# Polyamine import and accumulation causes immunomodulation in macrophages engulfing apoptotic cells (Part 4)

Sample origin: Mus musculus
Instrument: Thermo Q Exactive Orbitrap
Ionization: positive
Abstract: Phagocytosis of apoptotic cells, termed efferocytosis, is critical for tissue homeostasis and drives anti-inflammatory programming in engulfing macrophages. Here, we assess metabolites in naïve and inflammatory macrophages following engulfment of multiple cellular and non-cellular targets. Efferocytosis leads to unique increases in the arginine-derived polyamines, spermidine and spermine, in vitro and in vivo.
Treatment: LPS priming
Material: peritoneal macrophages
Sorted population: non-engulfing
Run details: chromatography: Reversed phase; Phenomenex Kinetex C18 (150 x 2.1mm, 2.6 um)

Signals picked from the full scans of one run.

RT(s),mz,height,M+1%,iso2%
108,230.005,9.1e4,-,-
108,326.936,8.6e4,-,-
108,137.107,7.6e4,-,-
108,80.050,7.3e4,-,-
108,165.091,6.8e4,-,-
108,265.211,6.0e5,-,-
108,186.148,5.9e5,-,-
108,130.522,5.6e5,-,-
108,125.530,2.4e5,-,-
108,137.096,2.2e5,-,-
108,275.232,1.6e5,-,-
108,196.993,1.5e5,-,-
108,113.519,1.1e5,-,-
108,90.507,1.4e6,-,-
108,155.106,1.3e6,10,-
108,109.101,1.2e6,10,-
108,194.115,1.2e6,-,-
108,173.117,5.5e5,-,-
108,169.133,1.4e5,-,-
108,119.086,1.3e5,-,-
108,227.127,1.1e5,-,-
108,207.501,1.0e5,-,-
108,213.112,9.5e4,-,-
108,200.995,7.3e4,-,-
109,110.522,4.8e5,-,-
109,89.009,1.5e5,-,-
109,224.987,1.4e5,-,-
109,216.007,8.0e4,-,-
109,151.112,8.0e4,-,-
109,151.086,6.9e4,-,-
109,108.023,3.4e5,-,-
109,69.994,1.0e5,-,-
109,320.206,9.8e4,-,-
109,300.277,9.7e4,-,-
109,149.988,7.3e4,-,-
109,212.143,8.5e5,22,9
109,116.107,5.3e5,-,-
109,218.211,4.4e5,-,-
109,251.185,4.3e5,-,-
109,109.023,4.3e5,-,-
109,294.190,2.2e5,-,-
109,213.982,2.1e5,-,-
109,199.180,2.0e5,-,-
109,288.180,1.7e5,-,-
109,273.166,1.7e5,-,-
109,102.128,1.6e5,-,-
109,182.190,1.5e5,-,-
109,169.122,1.4e5,-,-
109,184.133,1.3e5,-,-
109,98.097,1.2e5,-,-
109,140.991,1.2e5,-,-
109,136.087,1.1e5,-,-
109,155.993,1.1e5,-,-
109,304.211,9.3e4,-,-
109,195.019,9.1e4,-,-
109,138.995,8.6e4,-,-
109,104.046,5.7e4,-,-
110,226.011,1.2e6,9,41
110,181.014,1.1e6,7,35
110,132.035,8.9e5,-,-
110,141.138,8.1e5,-,-
110,198.017,7.0e5,-,-
110,213.141,6.5e5,12,-
110,112.520,6.0e5,-,-
110,128.107,4.0e5,-,-
110,196.016,3.6e5,-,-
110,116.524,2.7e5,-,-
110,139.123,2.6e5,-,-
110,102.067,2.6e5,-,-
110,237.019,2.5e5,-,-
110,352.232,2.3e5,-,-
110,260.185,2.3e5,-,-
110,182.022,2.1e5,-,-
110,364.231,1.9e5,-,-
110,197.117,1.6e5,-,-
110,291.227,1.6e5,-,-
110,143.154,1.4e5,-,-
110,137.037,1.4e5,-,-
110,229.143,1.4e5,-,-
110,296.242,1.3e5,-,-
110,195.138,1.2e5,-,-
110,219.975,1.1e5,-,-
110,165.113,1.1e5,-,-
110,154.097,1.1e5,-,-
110,308.206,1.1e5,-,-
110,348.237,1.0e5,-,-
110,137.132,1.0e5,-,-
110,156.102,9.8e4,-,-
110,138.102,9.8e4,-,-
110,334.221,9.8e4,-,-
110,184.017,9.3e4,-,-
110,150.102,8.0e4,-,-
110,248.056,7.8e4,-,-
110,336.200,7.6e4,-,-
110,209.117,7.0e4,-,-
110,159.149,6.5e4,-,-
110,216.159,3.9e5,-,-
110,198.148,3.3e5,-,-
110,418.326,2.0e5,-,-
110,261.216,2.0e5,-,-
110,153.054,1.6e5,-,-
110,134.530,1.6e5,-,-
110,269.136,8.5e4,-,-
110,276.216,8.1e4,-,-
110,341.242,3.2e5,-,-
110,146.980,2.5e5,-,-
110,327.180,7.4e4,-,-
110,187.126,7.0e4,-,-
111,98.072,3.8e5,-,-
111,194.117,2.0e5,-,-
111,219.137,1.6e5,-,-
111,300.180,1.0e5,-,-
111,502.291,8.6e4,-,-
111,126.103,8.4e4,-,-
111,344.206,7.7e4,-,-
111,114.074,1.1e6,-,-
111,302.304,5.3e5,21,-
111,133.033,3.1e5,-,-
111,345.226,2.2e5,-,-
111,207.017,1.8e5,-,-
111,242.174,1.8e5,-,-
111,228.159,1.5e5,-,-
111,111.017,1.4e5,-,-
111,360.237,1.3e5,-,-
111,362.216,1.2e5,-,-
111,139.112,9.4e4,-,-
111,350.216,8.9e4,-,-
111,362.252,8.6e4,-,-
111,142.142,7.3e4,-,-
111,334.185,6.5e4,-,-
111,133.530,4.9e5,-,-
111,69.046,3.6e5,-,-
111,252.216,2.7e5,-,-
111,302.195,2.5e5,-,-
111,316.211,1.7e5,-,-
111,287.232,1.4e5,-,-
111,231.206,1.3e5,-,-
111,211.132,1.2e5,-,-
111,274.164,1.1e5,-,-
111,190.071,1.1e5,-,-
111,140.107,9.1e4,-,-
111,273.216,8.6e4,-,-
111,134.071,8.5e4,-,-
111,366.247,8.4e4,-,-
111,332.242,7.6e4,-,-
111,314.195,7.5e4,-,-
111,392.227,5.9e4,-,-
111,85.029,5.7e4,-,-
112,202.143,1.1e6,14,-
112,247.201,7.8e5,-,-
112,207.159,4.9e5,-,-
112,115.123,4.6e5,-,-
112,170.117,4.0e5,-,-
112,256.190,3.7e5,-,-
112,390.284,2.1e5,37,-
112,305.093,1.8e5,-,-
112,330.226,1.4e5,-,-
112,480.344,1.2e5,-,-
112,289.248,1.1e5,-,-
112,374.216,1.0e5,-,-
112,179.070,9.7e4,-,-
112,91.009,9.6e4,-,-
112,406.278,9.5e4,-,-
112,87.092,8.5e4,-,-
112,157.122,7.3e4,-,-
112,124.112,6.8e4,-,-
112,402.357,8.0e5,27,-
112,305.242,2.8e5,-,-
112,153.091,2.7e5,-,-
112,142.122,2.5e5,-,-
112,496.338,2.4e5,-,-
112,309.226,2.1e5,-,-
112,274.200,2.1e5,-,-
112,275.232,2.0e5,-,-
112,290.195,1.9e5,-,-
112,167.106,1.7e5,-,-
112,135.080,1.6e5,-,-
112,326.252,1.5e5,-,-
112,184.181,1.4e5,-,-
112,141.102,1.2e5,-,-
112,302.232,1.0e5,-,-
112,354.931,1.0e5,-,-
112,179.106,9.7e4,-,-
112,360.200,8.9e4,-,-
112,108.056,7.3e4,-,-
112,104.035,5.4e4,-,-
112,107.071,5.2e5,-,-
112,230.174,5.1e5,-,-
112,117.066,4.2e5,-,-
112,212.164,3.8e5,-,-
112,224.011,2.2e5,-,-
112,201.148,1.7e5,-,-
112,132.032,1.7e5,-,-
112,123.117,1.3e5,-,-
112,404.263,1.0e5,-,-
112,288.216,9.4e4,-,-
112,146.060,8.6e4,-,-
112,208.096,7.0e4,-,-
113,267.158,6.1e4,-,-
113,440.223,5.3e4,-,-
